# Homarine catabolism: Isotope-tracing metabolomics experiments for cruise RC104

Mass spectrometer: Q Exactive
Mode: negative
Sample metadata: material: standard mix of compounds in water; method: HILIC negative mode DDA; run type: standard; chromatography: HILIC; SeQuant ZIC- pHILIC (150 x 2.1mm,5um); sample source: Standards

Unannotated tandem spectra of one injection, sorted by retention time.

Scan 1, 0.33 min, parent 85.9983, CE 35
**Major (> 30 %)** 85.998
**Minor (≤ 5 %)** 55.019	76.988

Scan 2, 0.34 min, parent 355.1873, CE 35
**Major (> 30 %)** 61.987	166.054
**Moderate (5–30 %)** 57.024	134.877	144.018	188.200	228.141	234.015	263.101

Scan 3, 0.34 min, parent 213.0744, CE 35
**Major (> 30 %)** 213.078
**Moderate (5–30 %)** 63.961	64.969	147.100	149.116
**Minor (≤ 5 %)** 65.969	66.965	92.049	93.053	136.043	137.046	141.001	142.004	146.097	148.112	156.012	157.015

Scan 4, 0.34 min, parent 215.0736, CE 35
**Major (> 30 %)** 215.074
**Moderate (5–30 %)** 65.957	66.965	144.000	147.100	149.116
**Minor (≤ 5 %)** 64.969	92.050	93.034	93.053	120.960	138.039	139.042	142.996	144.008	158.007	159.011	171.019	172.003

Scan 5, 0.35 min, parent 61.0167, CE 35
**Major (> 30 %)** 60.992

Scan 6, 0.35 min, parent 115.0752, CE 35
**Major (> 30 %)** 115.075
**Moderate (5–30 %)** 71.013	71.049	73.040	97.930
**Minor (≤ 5 %)** 78.083	92.995

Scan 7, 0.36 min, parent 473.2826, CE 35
**Major (> 30 %)** 473.283
**Moderate (5–30 %)** 205.159
**Minor (≤ 5 %)** 61.987	185.874	194.786	227.062	351.816	418.380	457.253

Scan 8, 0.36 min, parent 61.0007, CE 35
**Major (> 30 %)** 60.992

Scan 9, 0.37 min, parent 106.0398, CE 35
**Major (> 30 %)** 106.040
**Moderate (5–30 %)** 64.018	65.013
**Minor (≤ 5 %)** 59.995	79.029

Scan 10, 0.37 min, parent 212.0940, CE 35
**Major (> 30 %)** 63.961	64.969	141.001	146.097	148.112
**Moderate (5–30 %)** 92.049	136.043	156.012
**Minor (≤ 5 %)** 91.980	93.033	134.027

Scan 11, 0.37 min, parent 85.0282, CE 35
**Major (> 30 %)** 85.028
**Minor (≤ 5 %)** 74.937

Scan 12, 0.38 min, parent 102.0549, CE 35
**Major (> 30 %)** 61.987	73.028	102.055
**Moderate (5–30 %)** 51.948
**Minor (≤ 5 %)** 52.904	58.978	66.910	71.034

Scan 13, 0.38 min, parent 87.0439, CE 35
**Major (> 30 %)** 87.044
**Minor (≤ 5 %)** 76.907

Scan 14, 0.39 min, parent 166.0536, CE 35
**Major (> 30 %)** 79.956	166.054
**Minor (≤ 5 %)** 80.964

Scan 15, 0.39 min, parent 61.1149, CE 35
**Major (> 30 %)** 60.992

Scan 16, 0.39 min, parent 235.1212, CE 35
**Major (> 30 %)** 177.091	235.121
**Moderate (5–30 %)** 218.094	220.098
**Minor (≤ 5 %)** 190.100	203.071	207.139	216.103	217.087	217.110	219.044	220.146

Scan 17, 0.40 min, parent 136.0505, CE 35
**Major (> 30 %)** 63.961	65.013	82.089	106.040	118.040	136.051

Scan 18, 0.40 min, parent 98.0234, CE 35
**Major (> 30 %)** 98.024
**Moderate (5–30 %)** 59.981	87.924

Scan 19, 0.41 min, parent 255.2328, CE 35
**Major (> 30 %)** 255.233

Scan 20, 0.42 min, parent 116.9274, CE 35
**Major (> 30 %)** 116.927
**Moderate (5–30 %)** 99.925
**Minor (≤ 5 %)** 73.028	90.009

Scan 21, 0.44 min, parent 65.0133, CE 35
**Major (> 30 %)** 65.013
**Minor (≤ 5 %)** 64.005	64.969

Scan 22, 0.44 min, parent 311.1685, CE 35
**Major (> 30 %)** 311.169
**Moderate (5–30 %)** 183.012
**Minor (≤ 5 %)** 55.079	56.995	61.935	61.987	166.054	184.019	188.939	204.913	206.949	216.010	308.249

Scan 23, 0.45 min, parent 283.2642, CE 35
**Major (> 30 %)** 283.264

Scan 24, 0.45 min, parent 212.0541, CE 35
**Major (> 30 %)** 63.961	64.969	141.001	146.097	148.112
**Moderate (5–30 %)** 92.049	136.043	156.012
**Minor (≤ 5 %)** 91.980	93.033	134.027

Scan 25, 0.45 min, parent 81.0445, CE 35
**Major (> 30 %)** 81.045
**Moderate (5–30 %)** 64.018	65.013

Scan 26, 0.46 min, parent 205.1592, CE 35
**Major (> 30 %)** 205.159
**Minor (≤ 5 %)** 56.995	59.984	166.054	189.128

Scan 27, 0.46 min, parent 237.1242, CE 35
**Major (> 30 %)** 237.124
**Moderate (5–30 %)** 193.134
**Minor (≤ 5 %)** 124.076	150.128	179.107

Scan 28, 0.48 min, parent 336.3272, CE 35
**Major (> 30 %)** 336.328
**Minor (≤ 5 %)** 54.029	56.060	58.029	66.056	68.923	112.978	135.850	157.067	250.099	274.881

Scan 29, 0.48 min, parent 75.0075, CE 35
**Major (> 30 %)** 75.008
**Moderate (5–30 %)** 59.966
**Minor (≤ 5 %)** 56.923	57.695	60.556	62.700	66.368

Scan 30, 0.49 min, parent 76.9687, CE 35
**Major (> 30 %)** 76.969
**Moderate (5–30 %)** 59.984
**Minor (≤ 5 %)** 59.966

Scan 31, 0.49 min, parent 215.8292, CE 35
**Major (> 30 %)** 144.008
**Moderate (5–30 %)** 66.965	67.961	68.964	68.969	95.095	115.124	148.112	150.119	154.001	170.852	185.885	192.971

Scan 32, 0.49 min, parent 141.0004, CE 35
**Major (> 30 %)** 74.993
**Moderate (5–30 %)** 63.961	93.033	141.001
**Minor (≤ 5 %)** 69.879	78.107

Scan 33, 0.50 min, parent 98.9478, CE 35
**Major (> 30 %)** 98.948
**Minor (≤ 5 %)** 50.001	69.042	77.923	82.953

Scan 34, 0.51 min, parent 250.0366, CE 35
**Major (> 30 %)** 166.054	210.074
**Moderate (5–30 %)** 61.987	101.111

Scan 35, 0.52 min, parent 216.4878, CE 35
**Major (> 30 %)** 66.965	68.969	144.008	164.988
**Moderate (5–30 %)** 95.068	131.046

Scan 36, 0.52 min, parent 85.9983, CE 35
**Major (> 30 %)** 85.998
**Minor (≤ 5 %)** 73.820

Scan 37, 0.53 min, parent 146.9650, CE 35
**Major (> 30 %)** 61.987

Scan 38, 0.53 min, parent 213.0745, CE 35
**Major (> 30 %)** 213.078
**Moderate (5–30 %)** 63.961	64.969	142.004	147.100	149.116
**Minor (≤ 5 %)** 65.968	66.965	92.049	93.053	136.043	137.046	141.001	146.096	148.112	156.012	157.015

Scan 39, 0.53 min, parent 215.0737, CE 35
**Major (> 30 %)** 215.074
**Moderate (5–30 %)** 65.957	66.965	147.100	149.116
**Minor (≤ 5 %)** 64.969	92.049	93.053	94.037	136.023	138.039	139.042	142.996	144.000	144.008	158.008	159.011	159.018	171.020	172.004

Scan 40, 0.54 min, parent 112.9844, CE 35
**Major (> 30 %)** 68.995
**Moderate (5–30 %)** 112.984
**Minor (≤ 5 %)** 51.950	110.852

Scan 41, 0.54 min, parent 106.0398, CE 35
**Major (> 30 %)** 106.040
**Moderate (5–30 %)** 64.018	65.013
**Minor (≤ 5 %)** 77.907	79.050

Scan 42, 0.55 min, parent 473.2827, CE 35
**Major (> 30 %)** 473.283
**Moderate (5–30 %)** 205.160
**Minor (≤ 5 %)** 66.903	222.055	222.066	267.115	380.770	431.714	457.252

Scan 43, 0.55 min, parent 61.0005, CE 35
**Major (> 30 %)** 60.992

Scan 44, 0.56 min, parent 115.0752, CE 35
**Major (> 30 %)** 115.075
**Moderate (5–30 %)** 71.013	71.049	73.040
**Minor (≤ 5 %)** 97.930

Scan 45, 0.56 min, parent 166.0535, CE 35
**Major (> 30 %)** 79.956	166.054
**Minor (≤ 5 %)** 80.964

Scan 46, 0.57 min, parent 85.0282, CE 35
**Major (> 30 %)** 85.028
**Moderate (5–30 %)** 77.935
**Minor (≤ 5 %)** 68.955

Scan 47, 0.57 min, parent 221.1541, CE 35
**Major (> 30 %)** 221.154
**Minor (≤ 5 %)** 56.995	65.078	68.030	71.049	121.028	127.076	135.969	151.076	160.930	164.083	172.069	182.054	190.769	207.139

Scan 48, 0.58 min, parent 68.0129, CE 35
**Major (> 30 %)** 50.002	68.013
**Minor (≤ 5 %)** 55.291	55.626	65.997

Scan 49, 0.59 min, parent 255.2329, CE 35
**Major (> 30 %)** 255.233

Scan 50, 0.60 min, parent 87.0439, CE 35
**Major (> 30 %)** 87.044
**Minor (≤ 5 %)** 55.661	59.734	63.100	68.482	70.199	70.292	71.454	73.665	74.522	74.544	74.601	74.648	78.367

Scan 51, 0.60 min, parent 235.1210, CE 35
**Major (> 30 %)** 177.091	235.121
**Moderate (5–30 %)** 218.095	220.097
**Minor (≤ 5 %)** 149.097	190.099	201.092	203.071	207.139	216.103	217.087	217.097	217.110	220.147

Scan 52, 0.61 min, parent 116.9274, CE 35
**Major (> 30 %)** 116.928
**Moderate (5–30 %)** 99.925
**Minor (≤ 5 %)** 73.028	90.009

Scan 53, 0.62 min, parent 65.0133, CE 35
**Major (> 30 %)** 65.013
**Minor (≤ 5 %)** 64.006	64.969

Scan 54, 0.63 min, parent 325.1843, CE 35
**Major (> 30 %)** 325.185
**Moderate (5–30 %)** 183.012
**Minor (≤ 5 %)** 61.987	184.019	283.202

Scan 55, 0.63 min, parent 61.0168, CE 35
**Major (> 30 %)** 60.992

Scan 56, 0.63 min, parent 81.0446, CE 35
**Major (> 30 %)** 81.045
**Moderate (5–30 %)** 65.013
**Minor (≤ 5 %)** 64.018

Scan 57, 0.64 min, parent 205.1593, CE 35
**Major (> 30 %)** 205.159
**Minor (≤ 5 %)** 56.995	59.984	166.054	189.128

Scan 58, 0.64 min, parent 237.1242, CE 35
**Major (> 30 %)** 237.124
**Moderate (5–30 %)** 193.134
**Minor (≤ 5 %)** 150.128	179.107	191.118	203.144	219.033	219.046

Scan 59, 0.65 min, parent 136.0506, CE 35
**Major (> 30 %)** 63.961	95.024	136.051
**Moderate (5–30 %)** 65.013	65.998	96.032	106.040	109.040	109.941	118.040

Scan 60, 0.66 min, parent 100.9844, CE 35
**Major (> 30 %)** 56.995	57.033	58.029	60.992
**Moderate (5–30 %)** 60.030	61.032	61.987	74.993	75.004	75.062	90.938	91.014
